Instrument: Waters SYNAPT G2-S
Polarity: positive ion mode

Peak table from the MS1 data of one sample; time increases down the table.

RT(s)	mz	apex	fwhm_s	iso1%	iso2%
254	387.8076	3.1e2	68	-	-
254	408.8251	3.0e2	33	-	-
254	385.8041	2.8e2	41	-	-
254	263.8617	2.2e2	48	-	-
254	132.9050	1.8e2	20	-	-
258	227.8839	4.7e2	228	-	-
258	153.9121	3.5e2	77	-	-
258	384.8046	2.9e2	40	-	-
258	429.2383	2.3e2	16	-	-
261	314.8765	5.5e2	44	-	-
261	192.9316	5.0e2	64	-	-
261	311.8370	3.7e2	163	-	-
261	170.0965	3.6e2	72	-	-
261	424.8957	2.9e2	135	-	-
261	434.7798	2.7e2	96	-	-
261	263.8740	2.6e2	40	-	-
261	165.9122	2.3e2	28	-	-
261	101.9644	2.1e2	20	-	-
266	227.0877	7.1e2	100	-	-
266	379.8228	6.3e2	84	-	-
266	241.8903	4.7e2	40	-	-
266	437.8179	3.6e2	44	-	-
266	429.7693	3.1e2	33	-	-
266	417.8090	3.1e2	56	-	-
266	169.9062	2.8e2	140	-	-
266	165.9209	2.4e2	21	-	-
266	314.8831	2.4e2	36	-	-
270	157.0838	1.6e3	25	-	-
270	367.8285	8.5e2	44	-	-
270	191.9306	5.1e2	56	-	-
270	183.0973	3.8e2	48	-	-
270	246.8921	3.7e2	124	-	-
270	243.8824	3.1e2	48	-	-
270	181.9849	3.0e2	61	-	-
270	236.9064	3.0e2	40	-	-
270	457.7689	2.9e2	128	-	-
270	234.8846	2.9e2	36	-	-
270	226.8986	2.6e2	20	-	-
270	229.8926	2.4e2	56	-	-
270	161.0964	2.3e2	48	-	-
270	112.0530	1.7e2	61	-	-
274	267.8755	8.9e2	173	-	-
274	347.8174	6.4e2	196	-	-
274	224.1286	3.7e2	105	-	-
274	464.7800	3.7e2	76	-	-
274	168.9105	3.5e2	48	-	-
274	352.8338	3.3e2	64	-	-
274	462.7763	2.7e2	64	-	-
274	315.8823	2.6e2	40	-	-
274	412.7646	2.6e2	92	-	-
274	397.8257	2.1e2	44	-	-
274	179.9126	2.1e2	20	-	-
274	381.8255	2.1e2	43	-	-
274	456.7565	2.0e2	36	-	-
274	427.7915	1.8e2	36	-	-
278	224.9112	9.3e2	241	-	-
278	258.8862	8.2e2	280	-	-
278	183.1007	6.9e2	56	-	-
278	412.7944	4.8e2	56	-	-
278	786.1637	3.7e2	36	-	-
278	470.7957	3.4e2	168	-	-
278	168.9158	3.2e2	89	-	-
278	281.1037	3.1e2	33	-	-
278	270.9148	2.4e2	28	-	-
278	303.8484	2.2e2	33	-	-
278	383.8427	1.7e2	41	-	-
282	150.9147	1.0e3	348	-	-
282	348.0690	9.4e2	92	-	-
282	269.8752	6.4e2	68	-	-
282	318.8576	5.2e2	31	-	-
282	260.8886	4.6e2	28	-	-
282	310.8708	3.8e2	31	-	-
282	273.8553	3.7e2	72	-	-
282	340.8398	3.6e2	124	-	-
282	454.7896	3.2e2	41	-	-
282	226.9088	3.2e2	125	-	-
282	314.8483	3.2e2	40	-	-
282	377.8520	3.2e2	49	-	-
282	475.8080	2.8e2	33	-	-
282	394.7930	2.6e2	59	-	-
282	480.7835	2.5e2	40	-	-
282	287.8797	2.5e2	56	-	-
282	264.9011	2.4e2	40	-	-
282	325.8309	2.1e2	28	-	-
282	278.9013	1.9e2	20	-	-
286	260.8854	5.8e2	160	-	-
286	334.8226	5.3e2	129	-	-
286	286.8833	5.2e2	132	-	-
286	217.8945	5.2e2	68	-	-
286	391.8132	4.4e2	68	-	-
286	439.1010	4.0e2	40	-	-
286	195.1191	3.6e2	15	-	-
286	447.8083	3.6e2	72	-	-
286	461.7741	3.0e2	40	-	-
286	401.7712	2.5e2	44	-	-
286	165.9118	2.4e2	68	-	-
286	296.8365	2.2e2	28	-	-
286	177.1278	2.2e2	35	-	-
289	181.9329	9.9e2	409	-	-
289	281.8638	6.9e2	96	-	-
289	295.8368	6.4e2	225	-	-
289	286.9203	5.5e2	48	-	-
289	308.8595	5.5e2	40	-	-
289	236.9347	4.4e2	23	-	-
289	429.2367	4.4e2	116	-	-
289	234.9007	4.4e2	140	-	-
289	179.9171	4.0e2	69	-	-
289	269.9153	3.6e2	28	-	-
289	376.8546	3.2e2	43	-	-
289	203.2229	2.5e2	60	-	-
289	389.8065	2.4e2	40	-	-
289	408.8185	2.4e2	36	-	-
289	110.0092	2.1e2	56	-	-
289	387.8033	2.1e2	20	-	-
294	211.0937	8.0e2	44	-	-
294	363.8619	6.7e2	109	-	-
294	401.8035	4.9e2	100	-	-
294	179.0659	3.9e2	28	-	-
294	439.7896	3.7e2	41	-	-
294	242.8857	3.6e2	104	-	-
294	128.9712	3.6e2	148	-	-
294	138.9897	3.3e2	16	-	-
294	271.1154	2.4e2	36	-	-
294	222.9074	2.4e2	33	-	-
298	335.1666	9.8e2	44	-	-
298	414.2703	6.1e2	21	-	-
298	369.8276	5.2e2	20	-	-
298	219.0534	3.8e2	64	-	-
298	247.8857	3.7e2	40	-	-
298	193.9165	3.7e2	31	-	-
298	141.0715	2.9e2	51	-	-
298	314.8442	2.9e2	28	-	-
298	418.8776	2.9e2	35	-	-
302	138.9640	1.0e3	385	-	-
302	227.0912	7.4e2	36	-	-
302	192.9342	6.3e2	33	-	-
302	325.8355	4.7e2	33	-	-
302	424.7889	4.3e2	60	-	-
302	222.9596	3.7e2	117	-	-
302	386.8416	3.6e2	135	-	-
302	252.8747	3.1e2	116	-	-
302	319.8183	2.3e2	68	-	-
302	296.8749	1.8e2	25	-	-
306	114.0923	1.0e3	51	-	-
306	195.1221	4.0e2	25	-	-
306	213.9219	2.6e2	48	-	-
311	347.8170	4.7e2	127	-	-
311	114.9712	4.6e2	56	-	-
311	183.0965	4.5e2	120	-	-
311	156.9623	3.9e2	73	-	-
311	419.7799	3.9e2	101	-	-
311	235.1682	3.1e2	68	-	-
311	395.7957	2.3e2	44	-	-
311	215.8886	2.0e2	35	-	-
311	212.8879	1.9e2	20	-	-
314	367.8327	7.0e2	193	-	-
314	318.8509	3.9e2	40	-	-
314	173.9317	3.6e2	33	-	-
314	131.9682	3.2e2	68	-	-
314	381.8184	3.2e2	36	-	-
314	198.9044	3.1e2	112	-	-
314	179.0641	3.0e2	112	-	-
314	376.8462	2.6e2	60	-	-
314	293.8758	2.5e2	36	-	-
317	225.1095	2.0e3	60	16	-
317	158.0966	1.3e3	36	-	-
317	245.8919	8.2e2	61	-	-
317	270.9166	6.3e2	23	-	-
317	192.9430	6.0e2	44	-	-
317	164.9287	3.4e2	40	-	-
317	315.8414	3.0e2	44	-	-
317	286.8780	2.7e2	28	-	-
317	250.9148	2.5e2	77	-	-
322	218.9279	1.2e3	188	-	-
322	236.9385	8.7e2	316	-	-
322	239.8758	6.6e2	76	-	-
322	251.9051	4.7e2	40	-	-
322	496.3352	4.6e2	36	-	-
322	302.8872	3.4e2	112	-	-
322	219.8937	3.3e2	33	-	-
322	408.8552	3.0e2	56	-	-
322	187.1257	2.6e2	48	-	-
322	387.8094	2.4e2	44	-	-
322	469.7918	2.3e2	35	-	-
326	173.9303	5.5e2	273	-	-
326	337.8609	5.4e2	105	-	-
326	241.8871	5.3e2	51	-	-
326	195.1197	5.2e2	44	-	-
326	114.9649	4.9e2	33	-	-
326	181.9858	4.3e2	64	-	-
326	262.8667	3.8e2	44	-	-
326	202.8918	3.1e2	31	-	-
326	255.8778	2.8e2	91	-	-
326	215.0891	2.6e2	56	-	-
326	518.3138	2.4e2	35	-	-
326	223.9056	2.1e2	36	-	-
330	257.8863	7.5e2	188	-	-
330	192.9511	6.0e2	33	-	-
330	209.9434	5.6e2	44	-	-
330	331.8452	4.5e2	28	-	-
